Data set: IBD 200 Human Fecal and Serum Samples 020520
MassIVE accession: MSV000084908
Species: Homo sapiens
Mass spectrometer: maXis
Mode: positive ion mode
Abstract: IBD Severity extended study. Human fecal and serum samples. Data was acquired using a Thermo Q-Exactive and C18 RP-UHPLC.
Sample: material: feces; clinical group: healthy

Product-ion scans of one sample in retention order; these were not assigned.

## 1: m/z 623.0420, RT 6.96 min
125.991: I = 0.04
269.944: I = 0.04
331.952: I = 0.10
332.940: I = 0.04
333.956: I = 0.04
393.970: I = 0.15
413.979: I = 0.15
415.972: I = 0.09
455.988: I = 0.15
456.986: I = 0.05
475.997: I = 0.18
477.990: I = 0.35
478.991: I = 0.05
540.005: I = 1.00
541.005: I = 0.10
558.017: I = 0.28

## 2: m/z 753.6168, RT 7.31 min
135.115: I = 0.05
149.132: I = 0.08
163.147: I = 0.07
177.163: I = 0.06
195.138: I = 0.08
209.153: I = 0.05
223.170: I = 0.07
245.227: I = 0.05
249.183: I = 0.08
263.199: I = 0.06
323.274: I = 0.11
341.284: I = 0.16
342.287: I = 0.07
359.294: I = 1.00
360.298: I = 0.32
361.300: I = 0.06

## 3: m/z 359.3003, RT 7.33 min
79.054: I = 0.23
81.070: I = 0.60
83.083: I = 0.10
85.064: I = 0.09
91.054: I = 0.14
93.069: I = 0.40
95.085: I = 1.00
105.070: I = 0.17
107.085: I = 0.67
109.101: I = 0.71
119.087: I = 0.16
121.101: I = 0.61
122.105: I = 0.12
123.117: I = 0.11
133.101: I = 0.26
135.077: I = 0.09
135.116: I = 0.77
136.120: I = 0.12
145.100: I = 0.11
147.115: I = 0.22
149.132: I = 0.58
151.146: I = 0.10
153.090: I = 0.11
159.118: I = 0.15
161.130: I = 0.17
163.145: I = 0.30
177.126: I = 0.12
195.133: I = 0.10

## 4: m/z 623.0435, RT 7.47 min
125.990: I = 0.04
289.944: I = 0.09
331.948: I = 0.09
351.965: I = 0.07
353.952: I = 0.06
393.969: I = 0.15
413.977: I = 0.10
415.975: I = 0.13
455.988: I = 0.14
457.983: I = 0.05
475.997: I = 0.17
477.991: I = 0.39
478.990: I = 0.04
540.007: I = 1.00
541.009: I = 0.14
558.016: I = 0.30

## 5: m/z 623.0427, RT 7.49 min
125.991: I = 0.05
287.947: I = 0.04
331.953: I = 0.08
371.965: I = 0.05
393.969: I = 0.15
413.978: I = 0.06
415.974: I = 0.13
455.989: I = 0.15
457.977: I = 0.06
475.996: I = 0.24
477.991: I = 0.28
540.007: I = 1.00
541.010: I = 0.10
558.018: I = 0.23
559.025: I = 0.05

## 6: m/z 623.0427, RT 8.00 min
125.991: I = 0.05
289.942: I = 0.05
331.953: I = 0.14
351.956: I = 0.06
393.966: I = 0.16
413.977: I = 0.10
415.972: I = 0.13
455.987: I = 0.11
457.983: I = 0.09
475.992: I = 0.15
477.990: I = 0.38
478.988: I = 0.09
540.006: I = 1.00
541.007: I = 0.10
558.020: I = 0.29

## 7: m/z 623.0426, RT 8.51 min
289.942: I = 0.06
291.946: I = 0.05
331.950: I = 0.07
351.965: I = 0.05
393.970: I = 0.15
413.975: I = 0.06
415.972: I = 0.11
455.988: I = 0.16
457.984: I = 0.10
475.993: I = 0.19
477.991: I = 0.35
540.006: I = 1.00
541.009: I = 0.12
558.016: I = 0.31
559.014: I = 0.04
623.033: I = 0.95

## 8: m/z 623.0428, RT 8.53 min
289.941: I = 0.07
290.927: I = 0.08
291.935: I = 0.06
331.954: I = 0.07
351.963: I = 0.05
393.971: I = 0.20
395.968: I = 0.06
411.988: I = 0.05
413.978: I = 0.20
415.973: I = 0.14
455.985: I = 0.23
457.982: I = 0.09
475.995: I = 0.26
477.990: I = 0.40
540.005: I = 1.00
541.010: I = 0.09
558.017: I = 0.37
559.019: I = 0.05
567.590: I = 0.05

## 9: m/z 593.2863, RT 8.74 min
80.948: I = 0.14
123.043: I = 0.15
123.079: I = 0.22
163.076: I = 0.20
197.076: I = 0.11
235.127: I = 0.12
448.222: I = 0.14
477.225: I = 0.10
505.222: I = 0.18
533.255: I = 1.00
534.254: I = 0.55
564.233: I = 0.13
565.270: I = 0.16
591.252: I = 0.15

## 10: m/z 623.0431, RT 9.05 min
123.042: I = 0.06
216.920: I = 0.06
245.941: I = 0.04
269.940: I = 0.05
289.947: I = 0.04
309.942: I = 0.05
331.955: I = 0.06
333.957: I = 0.05
353.963: I = 0.06
393.971: I = 0.15
395.973: I = 0.06
413.979: I = 0.10
415.981: I = 0.07
416.975: I = 0.04
455.987: I = 0.18
457.982: I = 0.05
476.002: I = 0.09
477.987: I = 0.32
540.006: I = 1.00
541.013: I = 0.10
558.017: I = 0.34
559.025: I = 0.06
623.034: I = 0.96

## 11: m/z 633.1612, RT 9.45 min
90.976: I = 1.00
123.042: I = 0.69
174.015: I = 0.40
179.064: I = 0.40
181.079: I = 0.46
193.080: I = 0.35
209.081: I = 0.35
211.093: I = 0.50
294.875: I = 0.46
630.473: I = 0.38

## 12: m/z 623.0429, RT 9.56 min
248.979: I = 0.06
289.942: I = 0.06
290.928: I = 0.05
295.148: I = 0.05
311.948: I = 0.07
331.950: I = 0.08
333.945: I = 0.05
351.961: I = 0.14
353.956: I = 0.08
393.971: I = 0.22
395.973: I = 0.05
413.983: I = 0.08
415.970: I = 0.19
455.988: I = 0.22
457.990: I = 0.06
475.991: I = 0.25
477.990: I = 0.33
478.990: I = 0.06
540.007: I = 1.00
541.015: I = 0.14
558.018: I = 0.32
559.009: I = 0.05
602.018: I = 0.06

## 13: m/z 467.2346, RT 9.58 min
90.976: I = 0.23
123.041: I = 0.92
137.056: I = 0.31
165.051: I = 0.21
179.066: I = 0.23
181.085: I = 0.33
184.887: I = 0.36
187.035: I = 0.19
193.081: I = 0.68
197.079: I = 0.27
200.953: I = 0.23
205.082: I = 0.22
209.079: I = 0.34
211.094: I = 0.19
221.078: I = 0.19
221.114: I = 0.31
223.094: I = 0.44
235.132: I = 0.36
237.110: I = 0.72
249.107: I = 0.22
251.123: I = 0.29
277.140: I = 0.27
279.156: I = 0.21
293.133: I = 0.23
295.150: I = 0.43
337.169: I = 0.20
407.212: I = 0.21
465.240: I = 1.00

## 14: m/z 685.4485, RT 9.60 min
80.947: I = 0.40
90.975: I = 0.60
123.040: I = 1.00
125.020: I = 0.30
179.068: I = 0.33
181.083: I = 0.72
191.028: I = 0.45
193.081: I = 0.46
197.077: I = 0.49
209.079: I = 0.34
211.095: I = 0.29
223.092: I = 0.43
226.951: I = 0.52
237.109: I = 0.64
253.105: I = 0.65
270.143: I = 0.32
297.138: I = 0.31
309.168: I = 0.29
352.806: I = 0.34
362.944: I = 0.29
383.167: I = 0.31
413.177: I = 0.36
416.867: I = 0.30
425.221: I = 0.39
455.234: I = 0.29
504.319: I = 0.34
683.302: I = 0.32
683.456: I = 0.33

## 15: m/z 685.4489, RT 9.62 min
123.040: I = 0.86
158.964: I = 0.90
179.070: I = 0.51
179.103: I = 0.39
184.886: I = 0.47
197.076: I = 1.00
200.954: I = 0.43
209.075: I = 0.69
216.924: I = 0.78
219.133: I = 0.44
223.094: I = 0.39
226.955: I = 0.53
235.093: I = 0.46
235.131: I = 0.38
237.110: I = 0.91
251.097: I = 0.39
251.132: I = 0.39
269.132: I = 0.43
309.131: I = 0.43
321.236: I = 0.50
325.131: I = 0.43

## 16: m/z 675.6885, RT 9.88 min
97.065: I = 0.04
111.117: I = 0.07
114.092: I = 0.04
121.099: I = 0.05
123.039: I = 0.04
135.116: I = 0.05
137.134: I = 0.05
158.963: I = 0.05
165.163: I = 0.04
191.173: I = 0.04
195.171: I = 0.05
197.078: I = 0.06
198.185: I = 0.05
200.952: I = 0.10
211.094: I = 0.04
240.232: I = 0.04
303.303: I = 0.13
321.312: I = 0.21
322.319: I = 0.08
338.341: I = 1.00
339.349: I = 0.23

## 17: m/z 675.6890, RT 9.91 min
83.085: I = 0.05
97.100: I = 0.05
114.090: I = 0.05
135.118: I = 0.04
142.122: I = 0.05
198.183: I = 0.05
212.199: I = 0.05
240.228: I = 0.05
303.303: I = 0.12
304.308: I = 0.05
321.314: I = 0.29
322.320: I = 0.06
338.341: I = 1.00
339.346: I = 0.31
340.344: I = 0.05

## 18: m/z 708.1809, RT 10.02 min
123.042: I = 0.17
184.893: I = 0.11
193.082: I = 0.11
200.952: I = 0.21
209.076: I = 0.07
226.951: I = 0.18
237.108: I = 0.15
260.895: I = 0.07
313.132: I = 0.09
320.856: I = 0.07
337.157: I = 0.06
338.080: I = 0.07
379.181: I = 0.07
511.248: I = 0.07
704.576: I = 0.08
706.535: I = 0.10
708.170: I = 1.00

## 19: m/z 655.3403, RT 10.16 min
80.948: I = 0.26
90.976: I = 0.51
123.041: I = 1.00
132.986: I = 0.21
137.055: I = 0.36
158.963: I = 0.67
164.078: I = 0.16
179.069: I = 0.41
181.083: I = 0.49
184.888: I = 0.29
193.084: I = 0.30
195.098: I = 0.23
197.078: I = 0.32
200.951: I = 0.29
209.078: I = 0.42
211.091: I = 0.20
216.922: I = 0.49
221.115: I = 0.26
223.094: I = 0.19
226.950: I = 0.47
237.108: I = 0.55
251.125: I = 0.27
252.875: I = 0.27
277.144: I = 0.20
279.121: I = 0.27
293.141: I = 0.18
295.151: I = 0.40
309.169: I = 0.23

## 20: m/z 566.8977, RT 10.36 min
138.061: I = 0.05
158.964: I = 0.20
164.089: I = 0.05
179.064: I = 0.07
181.079: I = 0.08
193.083: I = 0.05
226.951: I = 1.00
237.104: I = 0.09
251.086: I = 0.05
253.141: I = 0.08
267.120: I = 0.07
295.149: I = 0.07
297.129: I = 0.08
311.147: I = 0.08
339.141: I = 0.08
362.125: I = 0.05
362.923: I = 0.09
375.208: I = 0.06
382.216: I = 0.06
430.921: I = 0.06
439.237: I = 0.05
499.259: I = 0.05
505.315: I = 0.05
506.289: I = 0.05
563.359: I = 0.05
564.191: I = 0.05
564.395: I = 0.08
565.263: I = 0.12

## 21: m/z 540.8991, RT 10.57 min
123.040: I = 0.14
158.962: I = 0.05
165.050: I = 0.05
179.103: I = 0.06
181.083: I = 0.06
193.084: I = 0.05
195.095: I = 0.12
197.079: I = 0.06
200.952: I = 1.00
205.086: I = 0.05
226.953: I = 0.10
235.127: I = 0.06
237.104: I = 0.05
249.114: I = 0.07
251.127: I = 0.08
252.885: I = 0.06
281.136: I = 0.05
311.141: I = 0.05
323.159: I = 0.06
336.922: I = 0.06
337.159: I = 0.05
353.173: I = 0.07
367.169: I = 0.07
409.218: I = 0.06
411.236: I = 0.06
467.226: I = 0.05
539.243: I = 0.10
539.283: I = 0.15

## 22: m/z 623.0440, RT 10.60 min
90.976: I = 0.16
123.040: I = 0.14
132.985: I = 0.08
158.962: I = 0.33
193.084: I = 0.17
195.097: I = 0.13
200.952: I = 0.13
216.920: I = 0.22
223.094: I = 0.11
226.950: I = 0.54
237.113: I = 0.07
249.107: I = 0.09
287.943: I = 0.10
294.939: I = 0.08
309.168: I = 0.10
354.947: I = 0.07
385.181: I = 0.08
395.959: I = 0.07
415.970: I = 0.16
449.250: I = 0.07
457.978: I = 0.08
475.996: I = 0.17
477.993: I = 0.36
540.007: I = 1.00
541.011: I = 0.10
558.022: I = 0.25
619.439: I = 0.13
621.418: I = 0.09

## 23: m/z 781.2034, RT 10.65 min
90.975: I = 0.25
123.040: I = 0.20
147.003: I = 0.19
158.962: I = 0.25
179.071: I = 0.19
193.086: I = 0.22
197.079: I = 0.27
200.954: I = 0.34
209.081: I = 0.22
216.921: I = 0.63
218.919: I = 0.18
226.953: I = 1.00
237.111: I = 0.28
243.943: I = 0.36
251.124: I = 0.48
253.143: I = 0.40
263.122: I = 0.19
293.135: I = 0.26
311.142: I = 0.33
319.267: I = 0.19
336.920: I = 0.37
351.178: I = 0.30
355.069: I = 0.23
377.172: I = 0.22
407.214: I = 0.19
439.877: I = 0.32
719.530: I = 0.22
777.565: I = 0.33

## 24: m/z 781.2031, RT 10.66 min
90.977: I = 0.25
132.990: I = 0.18
137.059: I = 0.27
158.962: I = 0.27
164.081: I = 0.19
165.084: I = 0.21
179.070: I = 0.29
200.952: I = 0.20
211.098: I = 0.27
216.923: I = 0.43
218.924: I = 0.30
221.113: I = 0.16
226.950: I = 1.00
231.060: I = 0.34
235.130: I = 0.16
242.939: I = 0.23
271.015: I = 0.21
280.133: I = 0.23
295.155: I = 0.19
323.147: I = 0.30
342.868: I = 0.17
378.919: I = 0.19
411.200: I = 0.17
411.241: I = 0.17
425.219: I = 0.21
717.513: I = 0.22
779.417: I = 0.17
779.498: I = 0.19

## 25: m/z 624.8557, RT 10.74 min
200.950: I = 0.04
216.924: I = 0.06
226.951: I = 0.06
540.006: I = 0.15
622.029: I = 1.00
623.031: I = 0.15

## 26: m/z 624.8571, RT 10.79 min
216.923: I = 0.05
226.951: I = 0.04
540.009: I = 0.11
622.029: I = 1.00
623.030: I = 0.16

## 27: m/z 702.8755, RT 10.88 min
121.064: I = 0.09
123.042: I = 0.06
137.056: I = 0.11
158.962: I = 0.06
200.954: I = 0.05
216.919: I = 0.06
226.950: I = 1.00
227.958: I = 0.06
253.103: I = 0.12
267.120: I = 0.08
293.135: I = 0.05
294.935: I = 0.10
319.215: I = 0.06
362.926: I = 0.29
367.182: I = 0.07
430.911: I = 0.42
483.239: I = 0.05
493.247: I = 0.06
498.892: I = 0.06
601.485: I = 0.05
671.405: I = 0.06
699.307: I = 0.05
699.401: I = 0.08
699.538: I = 0.07
700.558: I = 0.05
700.643: I = 0.07
701.325: I = 0.09
701.363: I = 0.10

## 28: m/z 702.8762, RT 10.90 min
90.975: I = 0.07
123.039: I = 0.14
137.056: I = 0.20
158.965: I = 0.19
163.070: I = 0.07
181.084: I = 0.10
184.887: I = 0.05
195.097: I = 0.05
200.952: I = 0.11
207.100: I = 0.06
216.921: I = 0.05
217.079: I = 0.05
218.917: I = 0.07
226.951: I = 1.00
227.951: I = 0.15
243.941: I = 0.05
249.109: I = 0.10
279.155: I = 0.05
294.854: I = 0.05
294.944: I = 0.12
362.926: I = 0.14
397.138: I = 0.05
430.913: I = 0.05
435.050: I = 0.05
543.518: I = 0.05
641.588: I = 0.06
643.550: I = 0.07
700.348: I = 0.05

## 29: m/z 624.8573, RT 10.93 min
200.950: I = 0.04
226.950: I = 0.11
477.990: I = 0.08
540.005: I = 0.12
558.021: I = 0.04
622.029: I = 1.00
623.031: I = 0.17

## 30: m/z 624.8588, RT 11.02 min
123.041: I = 0.05
158.963: I = 0.06
216.925: I = 0.04
226.950: I = 0.11
540.003: I = 0.09
558.011: I = 0.06
622.031: I = 1.00
623.037: I = 0.20
